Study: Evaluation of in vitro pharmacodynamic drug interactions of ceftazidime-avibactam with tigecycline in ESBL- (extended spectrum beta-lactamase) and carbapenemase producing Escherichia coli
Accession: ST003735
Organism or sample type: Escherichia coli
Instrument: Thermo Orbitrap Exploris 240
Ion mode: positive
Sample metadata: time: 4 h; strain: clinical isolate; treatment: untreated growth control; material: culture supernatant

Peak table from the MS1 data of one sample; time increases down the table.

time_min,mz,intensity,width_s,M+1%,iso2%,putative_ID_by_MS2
3.15,231.1700,1.2e8,46,-,-,ValylIsoleucine; C11H22N2O3 [M+H]+
3.15,114.0660,2.5e7,9,4,-,
3.19,314.2071,7.3e6,18,17,-,
3.22,263.1421,3.7e7,13,11,5,C11H23N2O3S+
3.23,104.1068,2.9e7,4,-,-,Choline; C5H14NO [M]+
3.26,104.1068,5.5e7,7,-,-,Choline; C5H14NO [M]+
3.28,269.1063,4.0e7,20,11,4,C11H17N4O2S+
3.34,104.1068,6.3e7,6,-,-,Choline; C5H14NO [M]+
3.40,104.1068,1.0e8,4,0,-,
3.42,544.3696,8.8e6,30,-,-,
3.43,104.1068,1.4e8,6,0,-,
3.48,105.1101,8.8e6,6,3,-,
3.49,132.1017,6.8e6,9,-,-,C6H14NO2+
3.51,104.1068,1.6e8,10,5,-,C5H14NO+
3.52,522.4217,1.8e7,8,29,4,
3.55,316.2225,9.2e7,19,14,1,
3.55,631.4377,7.5e6,15,31,7,
3.57,199.1439,9.2e6,19,16,-,C10H19N2O2+
3.59,105.1101,6.9e6,7,6,-,
3.62,235.1185,6.2e7,48,12,1,C11H15N4O2+
3.62,237.1343,1.2e7,44,-,-,
3.62,546.3854,1.1e7,19,25,7,
3.63,336.1913,2.1e7,15,19,2,
3.65,231.1699,6.7e8,15,12,1,
3.68,72.0806,1.6e7,19,7,-,
3.68,247.1074,1.1e7,12,14,-,C13H15N2O3+
3.68,130.0972,9.2e6,5,-,-,C5H12N3O+
3.73,270.1920,2.2e8,13,11,-,C12H24N5O2+
3.76,231.1699,6.6e8,9,-,-,C11H23N2O3+
3.76,130.0973,1.7e7,5,5,-,C5H12N3O+
3.77,70.0649,8.4e6,29,6,-,
3.77,491.2857,6.9e6,21,28,5,C25H39N4O6+
3.80,130.0973,1.2e7,6,-,-,C5H12N3O+
3.90,304.1763,1.7e7,11,18,-,
3.91,314.2069,4.0e7,17,14,1,
3.91,132.1017,3.5e7,9,-,-,C6H14NO2+
4.02,116.0704,1.6e7,39,-,-,
4.02,510.3278,1.3e7,24,26,-,
4.02,122.0809,9.0e6,36,-,-,
4.07,326.2069,1.8e7,41,-,-,C16H28N3O4+
4.10,132.1018,4.9e7,7,-,-,C6H14NO2+
4.18,265.1542,6.0e7,16,14,1,C14H21N2O3+
4.19,242.1859,8.0e7,8,-,-,C12H24N3O2+
4.19,263.1421,2.7e7,15,11,6,
4.21,360.1913,1.0e7,45,-,-,
4.27,132.1017,7.0e7,12,-,-,C6H14NO2+
4.29,230.1514,1.1e7,25,-,-,
4.30,394.2331,1.6e7,17,23,-,
4.30,622.3798,9.3e6,15,35,8,C31H52N5O8+
4.32,86.0962,3.1e7,40,-,-,C5H12N+
4.32,229.1466,1.3e7,13,4,-,
4.32,229.1602,1.0e7,20,14,73,
4.33,132.1017,8.5e7,4,-,-,
4.33,166.0860,2.6e7,14,-,-,C9H12NO2+
4.35,229.1542,1.6e9,25,12,-,
4.35,276.1702,1.3e7,14,18,-,C15H22N3O2+
4.36,70.0650,1.1e7,19,-,-,
4.36,70.0637,1.0e7,14,-,-,
4.38,229.1482,1.3e7,5,-,-,
4.42,86.0962,4.3e7,8,-,-,C5H12N+
4.42,514.3227,2.7e7,18,26,-,C24H44N5O7+
4.44,470.2966,1.3e7,18,23,6,C22H40N5O6+
4.50,242.1859,1.3e8,12,12,-,C12H24N3O2+
4.52,86.0962,5.6e7,7,-,-,C5H12N+
4.52,231.1124,1.2e7,9,13,-,
4.52,573.3960,1.1e7,10,26,6,
4.55,132.1017,1.7e8,7,-,-,C6H14NO2+
4.56,120.0806,5.3e7,8,-,-,C8H10N+
4.58,332.2175,3.9e7,22,16,-,C15H30N3O5+
4.61,166.0860,2.4e8,7,12,-,C9H12NO2+
4.64,295.1647,1.2e8,12,15,1,C15H23N2O4+
4.64,122.0810,8.3e6,46,-,-,
4.66,116.0704,1.7e7,5,-,-,
4.67,560.3644,1.9e7,29,28,7,
4.67,249.1265,6.9e6,15,12,-,C10H21N2O3S+
4.73,594.3485,2.2e7,13,36,7,
4.75,132.1017,2.2e8,14,-,-,C6H14NO2+
4.75,116.0704,1.5e7,13,-,-,
4.77,167.0893,5.8e7,7,4,-,
4.77,172.1061,1.3e7,14,6,-,
4.77,70.0637,8.7e6,20,5,-,
4.78,263.1385,1.1e9,16,15,-,
4.78,166.0859,6.1e8,12,9,-,C9H12NO2+
4.78,120.0805,1.6e8,14,8,-,C8H10N+
4.78,149.0594,7.2e6,14,-,-,
4.80,70.0649,7.2e6,15,6,-,
4.83,86.0962,1.3e8,17,-,-,C5H12N+
4.84,265.1458,8.8e6,16,-,-,
4.84,263.1313,7.4e6,7,8,-,
4.86,304.1762,2.0e8,11,15,1,
4.86,133.1050,2.5e7,12,-,-,
4.87,231.1125,9.2e6,8,15,-,
4.91,132.1016,6.8e8,9,-,-,C6H14NO2+
4.91,86.0962,2.2e8,4,-,-,C5H12N+
4.94,86.0962,2.6e8,6,0,-,C5H12N+
4.95,132.0985,7.7e6,11,-,-,
4.97,256.1765,2.8e8,8,11,1,C11H22N5O2+
4.97,86.0962,2.8e8,7,0,-,C5H12N+
4.98,86.0963,3.3e8,4,0,-,C5H12N+
5.00,132.1016,8.5e8,12,6,-,C6H14NO2+
5.00,86.0963,3.3e8,6,5,-,C5H12N+
5.01,116.0704,1.2e7,4,-,-,
5.03,86.0962,3.1e8,4,6,-,C5H12N+
5.03,132.1036,1.4e7,4,-,-,
5.04,329.1491,3.3e7,11,19,3,
5.06,254.1608,3.7e8,11,11,-,C11H20N5O2+
5.06,133.1051,4.8e7,5,-,-,
5.08,86.0963,2.8e8,4,-,-,C5H12N+
5.09,371.2284,1.0e7,18,22,3,C17H31N4O5+
5.09,122.0810,7.9e6,8,-,-,
5.12,116.0704,1.5e7,13,-,-,
5.12,120.0806,1.2e7,9,-,-,C8H10N+
5.14,86.0962,2.2e8,6,-,-,C5H12N+
5.20,260.1423,2.2e7,8,12,5,C11H22N3O2S+
5.20,122.0810,8.9e6,21,6,-,
5.23,276.1701,1.4e8,9,15,1,C15H22N3O2+
5.26,86.0962,1.1e8,8,-,-,C5H12N+
5.26,595.3262,7.0e6,7,30,5,
5.28,320.1633,3.7e7,9,15,5,C13H26N3O4S+
5.31,86.0962,1.5e8,8,-,-,C5H12N+
5.32,301.1291,1.6e7,17,16,1,C15H17N4O3+
5.34,411.2597,1.0e7,14,24,-,
5.34,129.1021,9.4e6,12,6,-,
5.36,86.0963,1.3e8,5,-,-,C5H12N+
5.37,217.1544,6.5e7,9,11,1,
5.37,374.2281,8.1e6,13,19,3,
5.40,86.0963,1.6e8,4,-,-,C5H12N+
5.43,86.0962,2.0e8,4,-,-,C5H12N+
5.43,228.1703,1.3e8,8,11,1,C11H22N3O2+
5.43,545.3649,3.2e7,7,27,4,
5.43,139.1188,9.9e6,14,-,-,
5.45,132.1016,4.3e8,6,7,-,
5.45,356.1577,1.7e7,8,15,9,C14H27KN3O5+
5.45,312.1914,1.6e7,13,16,2,
5.45,532.3332,1.3e7,10,28,3,
5.45,311.1022,9.5e6,8,17,-,C17H15N2O4+
5.46,318.2017,1.1e8,9,14,1,C14H28N3O5+
5.46,118.0861,3.3e7,7,-,-,
5.46,635.3961,1.6e7,7,30,6,
5.46,187.1075,1.1e7,9,9,-,C8H15N2O3+
5.46,159.1126,8.5e6,9,7,-,C7H15N2O2+
5.46,69.0697,7.7e6,7,7,-,
5.46,340.1838,7.0e6,9,16,-,C14H27N3NaO5+
5.48,86.0962,2.0e8,6,6,-,C5H12N+
5.48,415.2546,2.2e7,17,21,3,C19H35N4O6+
5.48,543.3492,1.1e7,10,31,-,
5.50,122.0810,8.4e6,10,-,-,
5.53,118.0861,7.0e7,6,-,-,
5.54,132.1017,4.1e8,8,4,-,C6H14NO2+
5.56,166.0860,2.4e7,16,-,-,C9H12NO2+
5.57,226.1547,1.4e8,13,12,1,C11H20N3O2+
5.57,116.0704,1.6e7,24,-,-,
5.63,249.1264,4.6e7,8,9,4,C10H20N2O3S [M+H]+
5.65,118.0860,1.4e8,6,-,-,
5.65,295.1647,1.2e8,7,16,1,
5.67,116.0705,1.6e7,11,-,-,
5.68,118.0860,1.8e8,7,0,-,
5.68,235.1650,1.5e7,15,10,-,
5.74,254.1608,6.5e7,8,11,-,C11H20N5O2+
5.74,371.2397,3.7e7,8,17,1,
5.74,119.0894,1.1e7,11,-,-,
5.76,166.0860,1.9e7,6,-,-,C9H12NO2+
5.77,116.0705,1.4e7,4,-,-,
5.79,118.0861,2.0e8,10,0,-,
5.81,332.2176,1.2e7,8,17,-,C15H30N3O5+
5.82,188.0704,1.1e7,7,12,-,
5.84,318.2019,1.7e7,9,15,-,
5.84,70.0648,8.6e6,6,3,-,
5.84,215.1317,8.2e6,8,-,-,
5.85,132.1017,6.0e7,11,-,-,C6H14NO2+
5.87,215.1387,1.1e9,8,11,-,
5.87,532.3334,1.3e7,7,26,4,
5.87,216.1358,7.0e6,9,14,-,
5.94,281.1492,5.3e7,6,14,-,Tyrosyl-Valine; C14H20N2O4 [M+H]+
5.96,150.0581,5.8e7,6,-,-,Methionine; C5H11NO2S [M+H]+
5.96,166.0860,1.9e7,16,-,-,C9H12NO2+
5.99,133.0315,2.9e7,5,-,-,C5H9O2S+
5.99,564.3052,1.7e7,11,28,5,
5.99,146.1174,1.3e7,9,9,-,
6.04,247.1107,2.9e8,7,10,4,
6.04,350.1739,9.9e7,7,14,4,
6.04,133.0315,4.9e7,3,-,-,C5H9O2S+
6.04,104.0527,2.1e7,6,-,-,C4H10NS+
6.05,596.2772,3.3e7,7,26,7,
6.07,388.1299,1.0e7,8,15,9,
6.07,552.2513,6.8e6,6,28,8,
6.08,306.1478,1.5e7,6,13,5,C12H24N3O4S+
6.10,498.3028,8.4e6,7,26,-,C22H40N7O6+
6.11,635.3422,8.3e6,7,33,6,
6.13,150.0581,3.1e8,12,5,5,Methionine; C5H11NO2S [M+H]+
6.13,133.0316,7.1e7,8,5,3,C5H9O2S+
6.13,104.0527,3.2e7,6,5,5,C4H10NS+
6.13,156.0719,8.1e6,12,-,-,
6.15,286.1757,2.9e8,7,14,1,
6.15,571.3441,2.8e7,5,28,6,
6.15,324.1316,9.7e6,7,15,6,
6.16,166.0860,1.5e7,8,-,-,C9H12NO2+
6.18,116.0704,1.7e7,30,-,-,C5H10NO2+
6.18,489.2368,8.8e6,19,22,-,C21H37N4O7S+
6.18,348.2026,6.9e6,14,20,-,C17H26N5O3+
